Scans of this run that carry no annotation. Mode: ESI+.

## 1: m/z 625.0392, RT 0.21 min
strong (>30%): 623.0304 622.0282
medium (5-30%): 558.0160 540.0060 477.9883 393.9705
weak (<5%): 541.0081 475.9916 455.9852 415.9707 413.9795 351.9605 331.9535 289.9417

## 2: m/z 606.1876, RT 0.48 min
strong (>30%): 348.1045 172.0718
medium (5-30%): 349.1064 217.1200 173.0751 159.0305 128.0457 126.0790
weak (<5%): 350.1137 199.1004 186.0811 174.0797 154.0630 144.0645 141.0169 138.0538 127.0862 113.0208

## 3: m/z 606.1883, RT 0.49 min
strong (>30%): 348.1039 172.0720
medium (5-30%): 349.1083 173.0766 159.0299 154.0619 141.0170 128.0444 126.0793 113.0244
weak (<5%): 350.1105 241.0820 217.1190 148.0609 147.0779 137.0719 131.0349 126.0564

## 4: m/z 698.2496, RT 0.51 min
strong (>30%): 182.0816
medium (5-30%): 259.0926 241.0810 213.0902 183.0864 165.0550 148.0633 136.0751
weak (<5%): 440.1571 348.0985 274.0897 260.0950 204.0839 184.0777 147.0439 137.0781 130.0519 126.0529

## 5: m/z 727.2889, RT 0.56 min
strong (>30%): 506.2448 292.1015 274.0926 217.1180 204.0898 197.0446 179.0313 167.0342
medium (5-30%): 507.2416 318.1624 300.1232 226.0739 214.0708 199.1062 186.0756 138.0547 126.0555 121.0304

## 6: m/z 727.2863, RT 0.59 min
strong (>30%): 506.2403 274.0922 217.1182 197.0456
medium (5-30%): 507.2418 292.1022 275.0947 256.0827 218.1236 215.0565 204.0887 186.0761 179.0340 168.0640 167.0349 138.0547 126.0557 121.0287

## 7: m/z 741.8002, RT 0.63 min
strong (>30%): 535.2708 274.0926 197.0452 167.0343
medium (5-30%): 536.2739 292.1023 275.0956 256.0835 245.1140 232.0833 228.1329 214.0709 204.0876 200.1394 189.0870 179.0334 126.0543 121.0290

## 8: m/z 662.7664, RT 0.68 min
strong (>30%): 292.1036 274.0919 204.0866 197.0468 189.1239 167.0354
medium (5-30%): 377.2023 366.1395 275.0974 270.1499 215.0563 214.0716 196.0621 186.0766 179.0335 168.0658 126.0545 121.0274

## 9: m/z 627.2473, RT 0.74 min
strong (>30%): 274.0918 204.0880 167.0351 126.0557
medium (5-30%): 624.0334 306.1678 292.1021 256.0815 215.0596 214.0699 197.0469 196.0637 189.0866 186.0775 179.0342 151.0381 138.0546 121.0281

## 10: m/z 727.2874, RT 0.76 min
strong (>30%): 292.1031 274.0925 197.0456 167.0349
medium (5-30%): 506.2442 417.1958 399.1865 318.1291 300.1192 275.0963 256.0821 215.0548 204.0879 196.0617 186.0763 179.0341 126.0550 121.0283

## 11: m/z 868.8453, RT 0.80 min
strong (>30%): 789.3636 292.1042 274.0924
medium (5-30%): 790.3636 622.0273 603.2975 574.2552 573.2486 556.2435 555.2388 387.1868 275.0939 256.0809 217.1194 204.0855 197.0467 186.0772 167.0343

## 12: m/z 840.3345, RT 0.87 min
strong (>30%): 732.3400 274.0929
medium (5-30%): 733.3401 714.3305 516.2293 498.2188 480.2114 310.1398 292.1014 275.0948 232.0836 217.1180 215.0575 204.0873 197.0458 179.0328 167.0350 121.0286

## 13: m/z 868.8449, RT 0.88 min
strong (>30%): 274.0923
medium (5-30%): 790.3638 789.3602 603.2968 573.2523 555.2409 537.2289 292.1036 275.0974 217.1190 215.0548 204.0859 197.0451 196.0613 186.0761 179.0359 167.0344 138.0546

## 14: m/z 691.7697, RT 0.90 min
strong (>30%): 435.2071 292.1042 274.0920 204.0857
medium (5-30%): 436.2122 399.1841 300.1160 275.0930 256.0811 219.1356 214.0713 201.1242 197.0455 196.0616 186.0750 179.0328 167.0346 151.0387

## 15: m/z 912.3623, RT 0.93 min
strong (>30%): 274.0921
medium (5-30%): 877.3962 876.3947 661.2808 660.2842 642.2734 603.2958 292.1027 275.0953 256.0791 217.1163 215.0580 214.0717 204.0871 197.0459 186.0771 179.0357 167.0354

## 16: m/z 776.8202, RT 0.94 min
strong (>30%): 605.3119 274.0923 204.0882 197.0471
medium (5-30%): 516.2661 498.2556 417.1970 399.1875 292.1024 275.0917 256.0804 229.1202 215.0566 214.0704 196.0602 186.0772 179.0329 167.0342

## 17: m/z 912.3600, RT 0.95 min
strong (>30%): 274.0930
medium (5-30%): 877.3937 876.3930 661.2866 660.2853 642.2708 603.2959 495.1793 292.1034 275.0963 256.0833 215.0560 204.0890 199.1064 197.0459 186.0781 167.0343 121.0276

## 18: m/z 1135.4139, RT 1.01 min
strong (>30%): 657.2354 366.1390 292.1021 274.0922 204.0874 168.0656
medium (5-30%): 857.3154 690.2405 529.1957 528.1922 367.1427 275.0969 256.0793 205.0914 186.0776 167.0324 138.0556 126.0541

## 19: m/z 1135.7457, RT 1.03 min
strong (>30%): 366.1387 292.1029 274.0922 204.0882
medium (5-30%): 1077.4310 755.2778 658.2332 657.2337 367.1407 293.1038 275.0972 256.0811 197.0433 186.0738 168.0648 167.0366 138.0559 126.0537

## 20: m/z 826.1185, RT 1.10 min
strong (>30%): 622.0284 188.0717
medium (5-30%): 623.0336 205.0973 189.0727 146.0590
weak (<5%): 624.0344 540.0082 477.9845 292.0999 274.0877 231.0936 206.1028 204.0881 186.0729 159.0951 146.0925 144.0801

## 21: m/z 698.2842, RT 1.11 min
strong (>30%): 274.0928 234.1102 197.0451 167.0340
medium (5-30%): 657.2260 495.1775 448.2372 292.1026 275.0945 256.0812 217.0842 216.0965 215.0540 214.0715 204.0864 186.0758 179.0332 126.0537

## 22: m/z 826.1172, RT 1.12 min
strong (>30%): 622.0279 188.0717
medium (5-30%): 623.0314 540.0016 205.0969 146.0607
weak (<5%): 642.1259 625.0228 558.0217 475.9913 274.0923 204.0830 189.0725 188.0352 186.0763 159.0895 130.0450 121.0279

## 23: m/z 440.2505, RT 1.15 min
strong (>30%): 230.1126 213.1248 213.0919 200.1386 116.0701
medium (5-30%): 244.1309 244.1071 231.1186 214.1314 197.1357 181.0113 169.1337 150.0543 141.1035 133.0649 128.0768 111.0467 86.0906

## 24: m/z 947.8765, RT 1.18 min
strong (>30%): 292.1053 274.0923 204.0864
medium (5-30%): 731.3226 603.2997 293.1058 275.0944 256.0807 238.0753 217.1180 214.0714 197.0455 186.0751 179.0341 167.0334 138.0526 126.0566 121.0291

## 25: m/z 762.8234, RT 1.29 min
strong (>30%): 274.0927 197.0449
medium (5-30%): 577.3165 534.2711 516.2883 460.2500 324.1427 292.1067 275.0947 256.0809 239.0771 238.0730 215.0556 204.0878 186.0815 179.0322 167.0361 166.0507

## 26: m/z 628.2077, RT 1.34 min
strong (>30%): 324.1388 307.1099 175.0884 174.0582 106.0643
medium (5-30%): 325.1406 289.1019 279.1168 274.0903 261.1048 227.1125 192.0565 191.0856 189.0698 160.0442 151.0862 147.0930 121.0273

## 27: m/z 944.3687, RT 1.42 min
strong (>30%): 737.3087 324.1396 292.1033 274.0932 204.0891 167.0348
medium (5-30%): 940.3898 939.4028 738.3105 719.2995 490.2113 451.1971 368.1261 275.0967 256.0848 197.0487 186.0748 126.0532

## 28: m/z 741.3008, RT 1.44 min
strong (>30%): 534.2762 306.1685 274.0923 167.0343
medium (5-30%): 516.2350 498.2548 324.1369 292.1023 215.0553 204.0883 197.0466 196.0603 190.0877 186.0768 179.0359 151.0843 151.0415 121.0285

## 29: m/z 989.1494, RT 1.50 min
strong (>30%): 324.1379 307.1126
medium (5-30%): 622.0222 369.1340 368.1273 326.1339 325.1402 308.1160 279.1172 209.0933 191.0853 189.0695 175.0857 174.0594 160.0418 151.0863 147.0905 106.0642

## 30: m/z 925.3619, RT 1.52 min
strong (>30%): 534.2753 368.1234 324.1378 307.1131 274.0935 204.0847
medium (5-30%): 657.2399 495.1855 366.1408 326.1360 325.1389 306.1651 292.1018 279.1159 186.0792 175.0874 174.0564 138.0547

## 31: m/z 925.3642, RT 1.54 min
strong (>30%): 534.2762 368.1283 324.1384 307.1115 274.0934 204.0867
medium (5-30%): 535.2799 495.1801 325.1392 308.1143 306.1666 292.1018 279.1150 275.0946 191.0867 175.0863 160.0444 151.0855

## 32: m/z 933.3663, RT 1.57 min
strong (>30%): 876.3967 660.2822 324.1368 316.1058 274.0923 204.0883 167.0350
medium (5-30%): 877.3949 642.2693 366.1332 334.1116 292.1035 256.0825 217.1135 186.0774 179.0325 138.0543 126.0575

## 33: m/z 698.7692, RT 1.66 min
strong (>30%): 292.1034 274.0926
medium (5-30%): 449.2057 446.2593 428.2474 316.1322 247.1113 219.1340 214.0729 204.0869 197.0454 196.0616 186.0760 185.0924 179.0332 167.0341 126.0546 121.0285

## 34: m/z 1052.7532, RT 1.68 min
strong (>30%): 292.1033 274.0927 204.0875
medium (5-30%): 657.2296 495.1828 366.1384 275.0939 256.0815 215.0556 214.0698 197.0447 196.0606 186.0766 179.0329 167.0348 138.0541 126.0557 121.0269

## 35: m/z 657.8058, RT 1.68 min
strong (>30%): 640.3712 444.2440 426.2376 343.1969 325.1870 324.1396 316.1858 274.0924 230.1136 215.1400 204.0876 197.0448 185.0929 167.0345 157.0980 138.0550 126.0561 121.0299

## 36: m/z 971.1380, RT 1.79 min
strong (>30%): 622.0289 350.1170
medium (5-30%): 623.0300 192.0492 174.0558 160.0429 106.0650
weak (<5%): 624.0321 352.1156 351.1207 333.0915 305.0957 211.0722 193.0520 191.0832 164.0528

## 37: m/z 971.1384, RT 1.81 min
strong (>30%): 622.0288 350.1175
medium (5-30%): 623.0322 192.0486 174.0555 160.0434 106.0652
weak (<5%): 624.0338 352.1157 351.1198 333.0913 211.0731 193.0521 191.0816 164.0529

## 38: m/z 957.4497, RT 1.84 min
strong (>30%): 292.1034 274.0930
medium (5-30%): 751.4346 495.1808 293.1070 275.0963 256.0815 215.1386 215.0569 214.0727 204.0876 197.0448 186.0767 179.0355 167.0351 126.0561
weak (<5%): 168.0661 121.0287

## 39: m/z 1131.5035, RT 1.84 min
strong (>30%): 965.5647 350.1180 292.1031 274.0930
medium (5-30%): 966.5690 377.1422 293.1071 275.0966 256.0827 215.1393 204.0867 197.0453 192.0489 186.0760 167.0345 138.0562 126.0550 106.0652

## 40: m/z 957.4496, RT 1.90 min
strong (>30%): 292.1020 274.0929 204.0867
medium (5-30%): 751.4331 275.0951 256.0800 238.0712 232.0808 215.1399 215.0524 211.1435 197.0441 196.0597 186.0754 168.0668 167.0347 138.0567 126.0572

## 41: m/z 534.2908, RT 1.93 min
strong (>30%): 213.1242
medium (5-30%): 214.1311 211.1496 209.0928 204.1008 191.0833 187.1071 181.0970 174.0571 163.0874 116.0695 106.0651
weak (<5%): 350.1181 324.1354 183.1490 160.0438 137.0588 136.0754

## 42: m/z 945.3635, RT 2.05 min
strong (>30%): 350.1168 160.0435
medium (5-30%): 498.2873 480.2772 463.2690 462.2663 351.1198 337.2511 191.0822 161.0459
weak (<5%): 499.2893 481.2804 352.1121 162.0392

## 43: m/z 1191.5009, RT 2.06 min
strong (>30%): 498.2875 480.2769 462.2669
medium (5-30%): 1112.5492 1111.5446 1032.5912 1031.5851 1014.5825 1013.5770 516.2977 500.2874 499.2901 482.2787 481.2805 464.2687 463.2704 337.2528
weak (<5%): 517.3031

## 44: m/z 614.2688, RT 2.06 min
strong (>30%): 462.2667 337.2529
medium (5-30%): 481.2788 480.2763 464.2653 463.2690 338.2555 319.2416 227.1430 209.1334 208.0646 126.0224
weak (<5%): 498.2878 352.1579 320.2452 227.1803 213.1640 199.1485

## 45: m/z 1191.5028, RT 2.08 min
strong (>30%): 498.2875 480.2764 462.2668
medium (5-30%): 1112.5471 1111.5416 1032.5924 1031.5895 1014.5793 1013.5728 517.3008 516.2979 500.2885 499.2892 482.2792 481.2800 464.2675 463.2708 337.2512

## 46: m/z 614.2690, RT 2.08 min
strong (>30%): 462.2667 337.2527
medium (5-30%): 498.2868 481.2787 480.2751 464.2655 463.2693 338.2551 319.2422 227.1434 208.0645 199.1492 126.0220
weak (<5%): 320.2438 241.1954 227.1799 213.1644 209.1319

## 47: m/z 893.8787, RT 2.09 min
strong (>30%): 480.2758 463.2687 462.2660 337.2520
medium (5-30%): 516.2961 499.2909 498.2884 482.2774 481.2790 464.2693 338.2554 319.2419 208.0654
weak (<5%): 500.2867 301.1215 227.1415 209.1336 126.0204

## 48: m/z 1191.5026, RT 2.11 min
strong (>30%): 498.2872 480.2778 462.2673
medium (5-30%): 1111.5370 1031.5996 1027.5625 1014.5844 673.2529 516.2947 499.2857 481.2855 478.2684 476.2391 464.2591 463.2708 338.2585 337.2516 204.0917

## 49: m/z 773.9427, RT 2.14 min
strong (>30%): 480.2772 462.2667 126.0225
medium (5-30%): 498.2874 482.2784 481.2801 463.2694 356.2661 355.2629 338.2552 337.2526 319.2426 208.0653 161.1334
weak (<5%): 499.2905 464.2676 450.2656 159.1179

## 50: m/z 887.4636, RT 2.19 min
strong (>30%): 887.4603 627.3478 480.2782 383.2282
medium (5-30%): 628.3485 496.2700 481.2815 384.2325 365.2180 337.2209 286.1799 261.1192 245.1282 229.1550 217.1352 183.1501 155.0808 120.0820

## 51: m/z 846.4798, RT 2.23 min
strong (>30%): 462.2663
medium (5-30%): 498.2871 481.2805 480.2765 464.2695 463.2686 338.2553 337.2522 331.1909 319.2415 267.1745
weak (<5%): 516.2961 499.2900 482.2778 313.1778 227.1432 211.1124 126.0219

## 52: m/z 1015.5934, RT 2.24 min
strong (>30%): 480.2766 462.2669
medium (5-30%): 516.2979 499.2879 498.2870 481.2795 464.2705 463.2700 338.2574 337.2533
weak (<5%): 1015.5917 517.3019 500.2860 482.2776 465.2726 319.2439 126.0229

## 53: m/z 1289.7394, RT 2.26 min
strong (>30%): 1031.5870 498.2876 480.2780 462.2669
medium (5-30%): 1033.5869 1032.5914 1013.5817 517.3040 516.2990 500.2932 499.2894 481.2808 464.2640 463.2689 337.2515
weak (<5%): 1034.5858 482.2787 338.2559

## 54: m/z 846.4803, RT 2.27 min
strong (>30%): 462.2663
medium (5-30%): 498.2860 481.2794 480.2753 464.2672 463.2692 338.2529 337.2523 331.1910 267.1730
weak (<5%): 499.2913 482.2777 319.2420 313.1799 268.1789 227.1445 211.1140 208.0647

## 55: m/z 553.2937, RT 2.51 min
strong (>30%): 553.2934 337.2446 333.2047 331.1888 251.1788 189.1625 187.1480 185.1309 184.0754 173.1287 164.0402 137.0614 133.0645 130.0512 119.0838 109.1001 107.0861 105.0697

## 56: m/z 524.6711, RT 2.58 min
strong (>30%): 333.0906 160.0433 114.0368 106.0648
medium (5-30%): 334.0944 287.0868 279.1108 259.0718 241.0634 217.0650 213.0660 208.1082 201.0664 191.0839 173.0727 165.0912 163.0880 161.0476

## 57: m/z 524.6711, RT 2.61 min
strong (>30%): 333.0897 160.0436 106.0656
medium (5-30%): 334.0934 287.0883 259.0732 217.0648 213.0675 208.1102 201.0671 200.0368 191.0842 173.0690 165.0913 163.0867 161.0455 114.0377 107.0654

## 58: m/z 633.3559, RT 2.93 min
strong (>30%): 633.3505 144.1015 131.0882 130.0511
medium (5-30%): 412.2529 411.2509 277.2148 271.1661 239.1778 225.1624 183.0696 171.1153 163.1113 161.1312 159.1187 159.0821 157.1011 147.1138

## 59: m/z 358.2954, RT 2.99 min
strong (>30%): 358.2927 144.1057 85.0274
medium (5-30%): 356.3531 355.9518 304.0855 299.2204 271.9387 237.0650 224.9772 216.2005 181.0623 151.0243 116.9874 95.0872 91.0568 86.0315 81.0323

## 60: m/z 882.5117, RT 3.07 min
strong (>30%): 468.3090 184.0744
medium (5-30%): 469.3124 450.2989 104.1071
weak (<5%): 470.3128 451.3020 437.1923 285.2394 258.1113 185.0762

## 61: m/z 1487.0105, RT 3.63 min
strong (>30%): 991.6728 496.3409
medium (5-30%): 993.6801 992.6766 497.3438 184.0745 104.1068
weak (<5%): 599.4405 498.3458 478.3295

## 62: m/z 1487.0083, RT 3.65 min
strong (>30%): 991.6708 496.3399
medium (5-30%): 993.6784 992.6739 497.3423 478.3285 184.0744 104.1073
weak (<5%): 599.4355 510.3572 498.3454

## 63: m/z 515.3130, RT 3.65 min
strong (>30%): 459.2474 313.2740 104.1068
medium (5-30%): 478.3276 460.2521 216.9789 184.0736 146.9829 86.0951
weak (<5%): 515.3091 485.7771 479.3344 467.2105 415.2224 334.9572 314.2767 105.1113 95.0858

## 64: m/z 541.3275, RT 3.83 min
strong (>30%): 485.2621 146.9821 104.1064
medium (5-30%): 486.2620 339.2890 86.0975
weak (<5%): 486.2006 483.2383 441.2345 361.2833 340.3026 339.2221 184.0717 176.9931 164.9952 109.1057 97.0664 91.0510

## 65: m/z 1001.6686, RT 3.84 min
strong (>30%): 523.3573 522.3516 481.3477 480.3421 184.0725 104.1071
medium (5-30%): 532.3373 518.3217 510.3458 504.3615 504.3298 502.3241 486.2742 482.3570 459.2491 175.1122 169.0228 133.1034

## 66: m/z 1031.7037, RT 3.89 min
strong (>30%): 522.3550 510.3537 184.0747 104.1065
medium (5-30%): 1031.6967 544.3367 524.3605 523.3569 512.3613 511.3592 504.3460 492.3434
weak (<5%): 545.3406 532.3350 485.2617 185.0795 124.9995 105.1125

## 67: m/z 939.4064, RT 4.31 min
strong (>30%): 165.0922
medium (5-30%): 547.3651 546.3571 524.3735 303.0944 299.1746 209.0796 205.1234 184.0732 179.1079 166.0980 145.1032 144.1033 104.1055 100.1120 100.0756 83.0477
weak (<5%): 694.9114

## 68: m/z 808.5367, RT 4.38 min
strong (>30%): 546.3524 488.2845 487.2795 104.1066
medium (5-30%): 548.3414 547.3560 543.8449 524.3673 489.2909 341.3014 184.0730 146.9790 86.0954
weak (<5%): 546.2646 506.3583 488.1903 342.3101 105.1124

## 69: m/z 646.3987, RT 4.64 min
strong (>30%): 470.3680 469.3646
medium (5-30%): 646.4022 471.3684 199.0226
weak (<5%): 627.3865 468.3555 181.0105 166.0945 165.0902 163.0008

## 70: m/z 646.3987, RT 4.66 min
strong (>30%): 470.3671 469.3647
medium (5-30%): 646.3977 471.3673 199.0234
weak (<5%): 627.3884 468.3578 451.3551 200.0255 187.0721 165.0904

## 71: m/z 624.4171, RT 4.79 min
strong (>30%): 622.0286
medium (5-30%): 558.0168 540.0060 477.9888 165.0924
weak (<5%): 541.0078 475.9949 455.9863 415.9713 413.9769 393.9723 351.9606 331.9552 289.9420 166.0957

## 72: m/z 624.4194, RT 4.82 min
strong (>30%): 622.0286
medium (5-30%): 558.0178 540.0067 477.9869 393.9714 165.0920
weak (<5%): 541.0075 475.9950 455.9876 415.9714 413.9752 351.9601 331.9536 289.9445 166.0955

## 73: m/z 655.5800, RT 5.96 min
strong (>30%): 339.2864
medium (5-30%): 520.3057 517.2849 459.2544 431.0115 402.3222 345.2384 341.2911 340.2880 337.2823 337.2505 307.1912 300.2747 187.1193 185.1176 173.1208 149.1022

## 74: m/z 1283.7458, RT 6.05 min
strong (>30%): 1283.7462
medium (5-30%): 1255.0332 572.5089 519.3342 367.1408 366.1384 291.1863 205.0823 204.0873 186.0779 168.0651 138.0556

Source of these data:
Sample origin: Mus musculus
Acquired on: impact
Genotype: ApoE knockout
Material: feces
Study: ApoE-Knockout Mice Hypoxia Antibiotics
Tags: Fecal, Mouse, Hypoxia
Accession: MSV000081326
